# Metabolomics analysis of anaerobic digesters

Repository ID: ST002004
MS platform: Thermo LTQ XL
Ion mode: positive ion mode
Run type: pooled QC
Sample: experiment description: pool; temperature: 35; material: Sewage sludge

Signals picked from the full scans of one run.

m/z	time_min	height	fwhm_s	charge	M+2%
158.996	18.58	1.1e5	21	1	-
150.094	18.58	1.2e4	26	-	-
325.068	18.58	1.2e4	21	-	-
330.336	18.58	1.0e4	71	-	-
114.091	18.60	1.8e4	13	-	-
155.154	18.60	1.5e4	14	-	-
140.003	18.60	7.9e3	7	-	-
200.026	18.61	2.3e4	9	-	-
183.047	18.61	1.5e4	8	-	-
414.953	18.61	1.3e4	32	-	-
139.991	18.63	1.0e4	17	-	-
261.130	18.66	9.1e3	34	-	-
105.042	18.67	1.7e4	20	-	-
267.171	18.67	1.4e4	22	-	-
288.117	18.67	9.6e3	26	-	-
74.096	18.69	1.3e5	266	-	-
158.986	18.72	1.1e4	28	-	-
164.093	18.72	9.0e3	10	-	-
181.028	18.73	3.4e5	13	-	-
165.109	18.73	2.1e5	12	-	-
278.955	18.73	2.1e4	64	-	-
151.096	18.73	1.5e4	33	-	-
391.283	18.73	1.3e4	55	-	-
262.981	18.73	1.1e4	17	-	-
411.321	18.73	1.0e4	24	-	-
218.996	18.76	2.2e4	11	-	-
325.072	18.76	1.5e4	6	-	-
80.993	18.76	9.6e3	42	-	-
118.086	18.79	2.0e4	5	-	-
114.091	18.79	1.9e4	9	-	-
64.016	18.79	8.0e3	14	-	-
178.125	18.81	2.9e4	13	-	-
286.108	18.81	1.7e4	7	-	-
219.037	18.81	8.7e3	8	-	-
384.082	18.82	2.3e4	21	-	-
279.158	18.82	2.0e4	22	-	-
325.072	18.82	1.5e4	9	-	-
200.027	18.82	1.3e4	18	-	-
158.996	18.84	9.5e4	67	-	-
131.162	18.84	9.4e3	34	-	-
